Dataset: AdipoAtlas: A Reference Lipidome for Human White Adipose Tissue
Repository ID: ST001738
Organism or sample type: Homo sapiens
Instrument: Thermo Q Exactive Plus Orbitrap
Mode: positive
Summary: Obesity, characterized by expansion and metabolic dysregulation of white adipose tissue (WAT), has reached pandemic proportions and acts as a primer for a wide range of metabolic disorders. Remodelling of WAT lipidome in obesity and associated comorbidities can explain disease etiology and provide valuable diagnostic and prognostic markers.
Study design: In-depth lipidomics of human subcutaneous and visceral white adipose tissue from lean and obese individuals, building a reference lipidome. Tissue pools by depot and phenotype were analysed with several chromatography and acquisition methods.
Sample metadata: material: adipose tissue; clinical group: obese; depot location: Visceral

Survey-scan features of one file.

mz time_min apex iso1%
100.076 23.35 3.9e6 -
950.817 23.36 7.4e6 69
973.762 23.38 2.3e6 -
159.011 23.38 2.0e6 -
149.023 23.39 2.3e6 -
199.189 23.40 1.9e6 -
144.982 23.41 8.2e6 -
149.023 23.43 2.5e6 -
158.027 23.43 2.3e7 6
144.982 23.44 8.6e6 -
100.076 23.45 3.9e6 -
226.951 23.46 2.4e6 -
214.084 23.46 2.3e6 -
338.342 23.47 4.5e6 -
158.027 23.49 2.2e7 -
100.076 23.49 3.9e6 -
226.951 23.49 2.7e6 -
149.023 23.49 2.6e6 12
103.956 23.50 2.1e6 -
216.085 23.52 1.3e7 -
214.084 23.52 2.4e6 -
215.089 23.52 2.2e6 -
103.132 23.53 8.5e6 -
146.980 23.53 4.1e6 -
158.027 23.54 2.3e7 7
141.000 23.54 7.1e6 -
100.076 23.54 4.1e6 -
845.699 23.56 2.2e6 69
214.095 23.56 2.0e6 -
829.725 23.57 6.1e6 60
103.132 23.58 7.0e6 -
144.982 23.61 6.5e6 -
871.714 23.61 5.0e6 60
551.503 23.61 4.9e6 -
827.780 23.62 4.2e7 46
855.740 23.62 1.5e7 62
552.506 23.64 2.3e6 31
876.845 23.65 3.9e6 -
212.694 23.67 2.2e6 23
219.198 23.68 2.6e6 -
